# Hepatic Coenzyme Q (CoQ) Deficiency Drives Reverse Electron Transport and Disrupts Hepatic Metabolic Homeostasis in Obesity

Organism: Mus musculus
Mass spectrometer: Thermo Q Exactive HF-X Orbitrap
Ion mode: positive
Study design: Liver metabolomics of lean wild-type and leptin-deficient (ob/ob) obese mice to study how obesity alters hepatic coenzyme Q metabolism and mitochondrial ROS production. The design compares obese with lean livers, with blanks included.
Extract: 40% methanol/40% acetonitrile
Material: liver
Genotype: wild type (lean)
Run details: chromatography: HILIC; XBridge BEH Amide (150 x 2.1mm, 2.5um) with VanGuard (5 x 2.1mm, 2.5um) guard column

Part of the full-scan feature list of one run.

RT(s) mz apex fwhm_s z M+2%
735 169.127 2.0e4 320 - -
744 244.932 9.8e4 319 - -
745 279.686 6.4e4 28 2 -
745 274.013 6.1e4 118 - -
747 268.894 7.0e4 162 - -
747 255.157 2.1e4 159 - -
748 199.001 7.8e4 161 - -
751 157.975 5.4e4 95 - -
751 144.063 2.4e4 152 - -
753 178.059 7.0e4 147 - -
753 240.181 2.0e4 54 - -
754 484.277 7.3e4 10 1 -
754 362.929 2.5e4 50 - -
754 175.985 1.8e4 69 - -
755 115.954 2.4e4 127 - -
759 131.086 3.7e4 448 - -
759 326.935 3.3e4 194 - -
759 211.192 2.2e4 231 - -
760 302.974 5.1e4 48 - -
760 200.997 3.5e4 97 - -
760 344.985 2.3e4 39 - -
761 142.006 1.9e4 54 - -
761 179.035 1.9e4 9 - -
763 145.014 3.5e4 65 - -
763 338.968 1.9e4 38 - -
764 174.124 7.7e4 16 - -
766 177.061 5.3e4 19 - -
766 144.950 3.6e4 60 - -
766 217.054 2.8e4 13 - -
766 253.047 2.7e4 13 - -
766 386.890 2.3e4 67 - -
766 212.071 1.9e4 8 - -
766 280.926 1.9e4 41 - -
766 171.053 1.8e4 17 - -
767 70.066 1.3e5 17 - -
767 138.053 2.9e4 23 - -
768 131.962 2.2e5 203 - -
768 155.079 1.8e5 22 - -
768 97.077 4.8e4 34 - -
768 320.918 3.5e4 39 - -
768 145.015 3.1e4 11 - -
768 368.946 2.2e4 146 - -
768 93.045 2.2e4 86 - -
770 108.056 2.5e4 53 - -
770 180.102 2.3e4 135 - -
770 402.921 1.8e4 51 - -
771 194.118 1.7e5 229 - -
771 286.943 4.7e4 202 - -
771 157.074 4.2e4 53 - -
771 179.126 2.2e4 97 - -
771 378.960 1.9e4 33 - -
773 170.093 1.3e5 111 - -
773 188.139 1.2e5 17 1 -
773 156.981 4.2e4 70 - -
774 111.056 2.6e4 102 - -
777 164.921 3.8e4 7 - -
780 159.113 2.3e4 139 - -
781 161.129 4.9e4 13 - -
781 126.092 4.1e4 14 - -
781 130.098 3.9e4 19 - -
781 158.093 3.5e4 19 - -
781 143.118 2.8e4 20 - -
781 157.109 2.3e4 16 - -
781 177.958 1.8e4 72 - -
783 176.116 5.7e4 19 - -
783 156.981 3.6e4 103 - -
784 189.135 1.3e5 39 - -
784 220.925 2.7e4 20 - -
786 186.912 2.1e4 36 - -
788 260.172 2.9e4 20 - -
790 246.110 2.6e4 14 - -
791 124.087 7.6e4 429 - -
791 193.132 3.9e4 26 - -
791 117.103 3.6e4 52 - -
793 247.178 1.3e5 10 - -
793 268.163 6.8e4 10 - -
793 322.212 3.3e4 55 - -
794 229.155 3.7e4 13 - -
794 124.096 2.9e4 10 - -
800 113.108 8.4e4 660 - -
807 242.973 1.8e4 41 - -
809 179.128 3.0e4 10 - -
815 72.082 3.6e4 14 - -
816 174.124 2.7e4 17 - -
816 252.123 1.9e4 209 - -
820 199.132 2.3e4 24 - -
822 231.069 5.0e4 25 - -
822 170.098 2.5e4 11 - -
823 191.077 1.7e5 19 1 -
823 267.063 4.6e4 26 - -
823 130.106 2.2e4 30 - -
823 337.033 2.0e4 14 - -
825 148.110 3.5e4 22 - -
826 225.052 4.6e4 23 - -
826 245.081 4.5e4 23 - -
826 144.951 2.5e4 14 - -
826 206.085 2.4e4 43 - -
827 226.086 4.8e4 21 - -
828 291.024 3.6e4 25 - -
828 331.017 3.3e4 26 - -
